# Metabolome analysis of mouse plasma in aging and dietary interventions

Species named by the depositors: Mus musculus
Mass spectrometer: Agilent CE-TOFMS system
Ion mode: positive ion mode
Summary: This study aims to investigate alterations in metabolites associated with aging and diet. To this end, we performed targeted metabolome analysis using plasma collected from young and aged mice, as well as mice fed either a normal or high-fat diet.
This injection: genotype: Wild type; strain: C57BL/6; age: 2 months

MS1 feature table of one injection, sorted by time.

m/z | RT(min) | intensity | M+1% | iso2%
162.991 | 24.51 | 4.5e3 | - | -
135.027 | 24.53 | 3.3e3 | - | -
165.015 | 24.53 | 2.6e3 | - | -
64.020 | 24.55 | 2.8e3 | - | -
66.761 | 24.56 | 4.0e3 | - | -
101.010 | 24.57 | 2.3e3 | - | -
67.541 | 24.59 | 2.2e3 | - | -
153.035 | 24.60 | 7.2e3 | - | -
425.219 | 24.60 | 6.5e3 | - | -
66.408 | 24.60 | 6.1e3 | - | -
135.024 | 24.60 | 3.5e3 | - | -
64.923 | 24.61 | 2.4e3 | - | -
93.053 | 24.63 | 3.2e3 | - | -
68.022 | 24.64 | 4.4e3 | - | -
197.229 | 24.64 | 2.5e3 | - | -
68.996 | 24.65 | 5.6e3 | - | -
66.988 | 24.65 | 3.3e3 | - | -
67.025 | 24.68 | 3.2e3 | - | -
67.200 | 24.68 | 3.0e3 | - | -
68.071 | 24.69 | 2.6e3 | - | -
267.234 | 24.70 | 2.5e3 | - | -
116.996 | 24.73 | 4.9e3 | - | -
67.342 | 24.77 | 2.6e3 | - | -
122.058 | 24.77 | 2.3e3 | - | -
64.900 | 24.77 | 2.3e3 | - | -
129.033 | 24.79 | 7.0e3 | - | -
66.813 | 24.83 | 3.9e3 | - | -
67.522 | 24.83 | 2.3e3 | - | -
68.017 | 24.84 | 4.4e3 | - | -
66.841 | 24.84 | 3.6e3 | - | -
107.072 | 24.84 | 3.6e3 | - | -
101.013 | 24.84 | 2.3e3 | - | -
425.220 | 24.85 | 6.5e3 | - | -
297.245 | 24.85 | 2.7e3 | - | -
129.029 | 24.86 | 8.1e3 | - | -
93.050 | 24.86 | 3.7e3 | - | -
67.257 | 24.86 | 2.8e3 | - | -
51.106 | 24.87 | 2.3e3 | - | -
67.162 | 24.88 | 3.4e3 | - | -
67.190 | 24.88 | 3.1e3 | - | -
64.932 | 24.88 | 2.4e3 | - | -
67.437 | 24.89 | 2.5e3 | - | -
153.031 | 24.90 | 7.8e3 | - | -
97.171 | 24.90 | 5.5e3 | - | -
135.028 | 24.90 | 3.6e3 | - | -
165.007 | 24.90 | 2.6e3 | - | -
84.077 | 24.90 | 2.5e3 | - | -
165.015 | 24.91 | 2.6e3 | - | -
297.239 | 24.91 | 2.6e3 | - | -
66.860 | 24.94 | 3.5e3 | - | -
64.016 | 24.95 | 3.1e3 | - | -
66.024 | 24.98 | 8.6e3 | - | -
68.014 | 24.98 | 3.8e3 | - | -
116.996 | 24.99 | 5.4e3 | - | -
182.033 | 24.99 | 3.6e3 | - | -
84.959 | 24.99 | 2.6e3 | - | -
101.009 | 24.99 | 2.2e3 | - | -
297.245 | 25.00 | 2.8e3 | - | -
97.203 | 25.01 | 2.4e3 | - | -
67.560 | 25.01 | 2.2e3 | - | -
66.653 | 25.03 | 4.4e3 | - | -
107.069 | 25.03 | 3.7e3 | - | -
67.026 | 25.04 | 3.3e3 | - | -
83.149 | 25.04 | 2.7e3 | - | -
68.020 | 25.05 | 4.4e3 | - | -
425.213 | 25.06 | 6.7e3 | - | -
129.033 | 25.08 | 6.8e3 | - | -
64.895 | 25.08 | 2.3e3 | - | -
107.073 | 25.09 | 3.5e3 | - | -
67.266 | 25.09 | 2.8e3 | - | -
66.983 | 25.13 | 3.2e3 | - | -
67.209 | 25.13 | 3.2e3 | - | -
66.000 | 25.15 | 8.8e3 | - | -
153.035 | 25.15 | 6.9e3 | - | -
67.162 | 25.15 | 3.5e3 | - | -
68.020 | 25.16 | 4.1e3 | - | -
66.841 | 25.17 | 4.1e3 | - | -
162.995 | 25.18 | 3.8e3 | - | -
67.337 | 25.18 | 2.6e3 | - | -
297.245 | 25.18 | 2.6e3 | - | -
84.959 | 25.18 | 2.3e3 | - | -
83.149 | 25.19 | 2.7e3 | - | -
66.870 | 25.23 | 3.4e3 | - | -
267.229 | 25.24 | 2.3e3 | - | -
51.106 | 25.28 | 2.4e3 | - | -
73.063 | 25.29 | 6.6e3 | - | -
162.990 | 25.30 | 5.2e3 | - | -
66.794 | 25.30 | 3.9e3 | - | -
97.216 | 25.30 | 2.5e3 | - | -
165.008 | 25.30 | 2.3e3 | - | -
135.028 | 25.31 | 3.3e3 | - | -
165.015 | 25.31 | 2.8e3 | - | -
101.009 | 25.31 | 2.4e3 | - | -
111.991 | 25.31 | 2.2e3 | - | -
425.220 | 25.33 | 6.2e3 | - | -
66.399 | 25.33 | 6.1e3 | - | -
67.446 | 25.33 | 2.5e3 | - | -
64.019 | 25.35 | 2.6e3 | - | -
67.526 | 25.35 | 2.2e3 | - | -
66.813 | 25.36 | 3.9e3 | - | -
